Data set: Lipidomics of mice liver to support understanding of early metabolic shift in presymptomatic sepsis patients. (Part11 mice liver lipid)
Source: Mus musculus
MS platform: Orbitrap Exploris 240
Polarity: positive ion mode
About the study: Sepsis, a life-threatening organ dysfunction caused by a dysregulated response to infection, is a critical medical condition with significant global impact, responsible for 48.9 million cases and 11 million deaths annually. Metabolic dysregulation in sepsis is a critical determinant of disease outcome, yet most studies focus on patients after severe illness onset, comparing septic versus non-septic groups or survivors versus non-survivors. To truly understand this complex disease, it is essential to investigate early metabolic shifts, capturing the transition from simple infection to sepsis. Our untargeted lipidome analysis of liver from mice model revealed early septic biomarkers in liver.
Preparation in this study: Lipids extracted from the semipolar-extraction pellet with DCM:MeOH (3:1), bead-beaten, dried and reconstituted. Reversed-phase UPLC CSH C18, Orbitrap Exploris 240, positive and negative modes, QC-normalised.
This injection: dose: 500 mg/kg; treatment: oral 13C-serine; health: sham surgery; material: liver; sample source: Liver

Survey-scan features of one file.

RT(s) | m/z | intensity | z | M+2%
797 | 753.331 | 5.7e5 | - | -
797 | 821.479 | 5.7e5 | - | -
797 | 777.682 | 5.6e5 | - | -
797 | 771.012 | 5.6e5 | - | -
797 | 769.455 | 5.4e5 | - | -
797 | 834.366 | 5.4e5 | - | -
797 | 830.732 | 5.0e5 | - | -
797 | 784.955 | 5.0e5 | 2 | -
797 | 835.988 | 4.6e5 | - | -
797 | 783.452 | 4.3e5 | - | -
797 | 777.949 | 4.2e5 | - | -
797 | 810.474 | 4.2e5 | - | -
797 | 927.488 | 4.1e5 | - | -
797 | 750.109 | 3.7e5 | 3 | -
797 | 834.486 | 3.5e5 | - | -
797 | 751.447 | 3.2e5 | - | -
797 | 848.871 | 2.9e5 | - | -
798 | 775.907 | 9.0e5 | 3 | -
798 | 759.563 | 8.8e5 | - | -
798 | 825.107 | 7.9e5 | - | -
798 | 764.568 | 7.8e5 | - | -
798 | 781.576 | 7.5e5 | - | -
798 | 787.246 | 7.1e5 | - | -
798 | 788.579 | 7.1e5 | 3 | -
798 | 766.235 | 7.0e5 | - | -
798 | 812.348 | 6.9e5 | - | -
798 | 812.596 | 6.8e5 | - | -
798 | 845.120 | 6.8e5 | - | -
798 | 792.250 | 6.8e5 | - | -
798 | 844.646 | 6.5e5 | 1 | -
798 | 774.458 | 6.3e5 | - | -
798 | 832.492 | 6.2e5 | - | -
798 | 832.363 | 6.2e5 | - | -
798 | 753.223 | 5.9e5 | - | -
798 | 764.454 | 5.9e5 | 3 | -
798 | 861.632 | 5.7e5 | - | -
798 | 828.984 | 5.6e5 | - | -
798 | 863.634 | 5.5e5 | - | -
798 | 769.233 | 5.4e5 | 3 | -
798 | 900.709 | 5.3e5 | 1 | -
798 | 818.101 | 5.3e5 | - | -
798 | 830.487 | 5.2e5 | - | -
798 | 915.678 | 5.2e5 | - | -
798 | 763.007 | 5.1e5 | - | -
798 | 772.902 | 4.9e5 | - | -
798 | 780.907 | 4.8e5 | - | -
798 | 843.496 | 4.8e5 | - | -
798 | 849.599 | 4.7e5 | - | -
798 | 822.605 | 4.7e5 | - | -
798 | 841.615 | 4.6e5 | - | -
798 | 758.005 | 4.6e5 | - | -
798 | 792.335 | 4.4e5 | - | -
798 | 817.979 | 4.4e5 | - | -
798 | 1154.853 | 4.4e5 | - | -
798 | 872.682 | 4.4e5 | - | -
798 | 863.510 | 4.3e5 | - | -
798 | 784.131 | 4.3e5 | - | -
798 | 764.674 | 4.0e5 | - | -
798 | 756.225 | 4.0e5 | - | -
798 | 772.318 | 3.8e5 | - | -
798 | 888.652 | 3.7e5 | - | -
798 | 740.326 | 3.7e5 | - | -
798 | 807.595 | 3.6e5 | - | -
798 | 916.084 | 3.5e5 | - | -
798 | 725.539 | 3.4e5 | - | -
798 | 766.817 | 3.3e5 | - | -
798 | 787.575 | 3.3e5 | - | -
798 | 951.705 | 3.1e5 | - | -
798 | 772.570 | 1.2e6 | - | -
798 | 819.604 | 8.5e5 | - | -
798 | 759.673 | 7.3e5 | - | -
798 | 819.724 | 6.7e5 | - | -
798 | 811.600 | 6.6e5 | 2 | -
798 | 839.618 | 6.6e5 | - | -
798 | 748.551 | 5.9e5 | - | -
798 | 788.702 | 5.5e5 | - | -
798 | 780.797 | 5.5e5 | - | -
798 | 843.370 | 5.3e5 | - | -
798 | 812.224 | 4.9e5 | - | -
798 | 799.466 | 4.6e5 | - | -
798 | 803.477 | 4.6e5 | - | -
798 | 787.136 | 4.6e5 | 3 | -
798 | 1169.363 | 4.6e5 | - | -
798 | 766.120 | 4.5e5 | - | -
798 | 824.858 | 4.3e5 | - | -
798 | 832.236 | 4.3e5 | 2 | -
798 | 754.667 | 4.3e5 | - | -
798 | 877.770 | 4.2e5 | - | -
798 | 777.240 | 4.2e5 | 3 | -
798 | 798.476 | 4.1e5 | - | -
798 | 792.029 | 4.1e5 | - | -
798 | 759.446 | 3.8e5 | 3 | -
798 | 788.457 | 3.7e5 | - | -
798 | 965.710 | 3.1e5 | - | -
798 | 1126.334 | 2.6e5 | - | -
799 | 785.581 | 9.8e5 | - | -
799 | 782.243 | 6.5e5 | - | -
799 | 754.890 | 6.0e5 | - | -
799 | 782.131 | 5.7e5 | - | -
799 | 790.466 | 5.7e5 | - | -
799 | 823.227 | 5.3e5 | - | -
799 | 776.016 | 5.1e5 | - | -
799 | 771.124 | 5.1e5 | - | -
799 | 743.436 | 5.0e5 | - | -
799 | 814.098 | 4.9e5 | - | -
799 | 772.790 | 4.9e5 | - | -
799 | 761.342 | 4.9e5 | 3 | -
799 | 852.376 | 4.7e5 | - | -
799 | 789.026 | 4.6e5 | - | -
799 | 770.903 | 4.6e5 | 3 | -
799 | 758.114 | 4.6e5 | - | -
799 | 784.022 | 4.5e5 | - | -
799 | 769.678 | 4.3e5 | - | -
799 | 795.471 | 4.1e5 | - | -
799 | 796.806 | 4.1e5 | - | -
799 | 795.364 | 4.1e5 | - | -
799 | 748.440 | 4.0e5 | - | -
799 | 754.778 | 3.8e5 | - | -
799 | 1155.106 | 3.8e5 | - | -
799 | 782.465 | 3.7e5 | - | -
799 | 826.857 | 3.6e5 | - | -
799 | 775.790 | 3.5e5 | - | -
799 | 793.697 | 3.5e5 | - | -
799 | 867.011 | 3.3e5 | - | -
799 | 876.141 | 2.8e5 | - | -
799 | 361.366 | 2.3e5 | - | -
800 | 848.656 | 9.3e5 | 1 | -
800 | 861.508 | 7.1e5 | - | -
800 | 806.597 | 7.1e5 | - | -
800 | 779.019 | 6.3e5 | - | -
800 | 762.563 | 6.1e5 | 2 | -
800 | 774.127 | 6.0e5 | - | -
800 | 819.483 | 5.9e5 | - | -
800 | 801.711 | 5.9e5 | - | -
800 | 808.476 | 5.9e5 | - | -
800 | 767.788 | 5.8e5 | - | -
800 | 852.250 | 5.4e5 | - | -
800 | 783.911 | 5.2e5 | - | -
800 | 800.255 | 5.2e5 | - | -
800 | 767.567 | 5.1e5 | - | -
800 | 826.735 | 5.1e5 | - | -
800 | 834.236 | 5.0e5 | - | -
800 | 785.915 | 4.9e5 | - | -
800 | 879.648 | 4.4e5 | - | -
800 | 844.997 | 4.3e5 | - | -
800 | 761.227 | 4.3e5 | 3 | -
800 | 795.711 | 4.2e5 | - | -
800 | 856.130 | 4.1e5 | 2 | -
800 | 832.113 | 4.1e5 | - | -
800 | 939.299 | 4.0e5 | - | -
800 | 798.258 | 3.9e5 | - | -
800 | 799.714 | 3.9e5 | - | -
800 | 839.492 | 3.7e5 | 2 | -
800 | 833.989 | 3.4e5 | - | -
800 | 850.378 | 3.4e5 | - | -
800 | 761.119 | 3.4e5 | 3 | -
800 | 1184.376 | 3.1e5 | - | -
800 | 802.144 | 2.7e5 | - | -
800 | 896.657 | 2.6e5 | - | -
800 | 779.128 | 7.4e5 | - | -
800 | 783.800 | 6.3e5 | - | -
800 | 795.256 | 6.3e5 | 3 | -
800 | 777.459 | 5.8e5 | - | -
800 | 835.616 | 5.3e5 | 2 | -
800 | 791.803 | 5.3e5 | - | -
800 | 766.010 | 4.9e5 | 3 | -
800 | 717.540 | 4.7e5 | - | -
800 | 803.258 | 4.6e5 | - | -
800 | 1198.386 | 4.6e5 | 2 | -
800 | 782.022 | 4.5e5 | - | -
800 | 870.639 | 4.5e5 | 1 | -
800 | 811.265 | 4.0e5 | - | -
800 | 1198.635 | 4.0e5 | - | -
800 | 644.598 | 3.9e5 | - | -
800 | 793.475 | 3.9e5 | - | -
800 | 865.259 | 3.8e5 | - | -
800 | 827.609 | 3.8e5 | - | -
800 | 962.115 | 3.7e5 | - | -
800 | 756.338 | 3.5e5 | - | -
800 | 1082.302 | 3.5e5 | - | -
800 | 1183.621 | 3.2e5 | - | -
800 | 764.231 | 3.1e5 | - | -
800 | 951.109 | 3.0e5 | - | -
800 | 452.395 | 2.7e5 | - | -
801 | 610.540 | 1.3e6 | 1 | -
801 | 691.528 | 1.3e6 | 1 | -
801 | 804.928 | 7.7e5 | - | -
801 | 707.500 | 6.9e5 | - | -
801 | 814.595 | 6.2e5 | 3 | -
801 | 605.585 | 5.3e5 | - | -
801 | 626.514 | 5.3e5 | - | -
801 | 798.366 | 5.1e5 | - | -
801 | 787.026 | 4.9e5 | - | -
801 | 974.126 | 4.8e5 | - | -
801 | 809.595 | 4.7e5 | - | -
801 | 962.714 | 4.6e5 | - | -
801 | 835.735 | 4.4e5 | - | -
801 | 809.707 | 4.3e5 | - | -
801 | 857.755 | 4.1e5 | - | -
801 | 973.720 | 3.8e5 | - | -
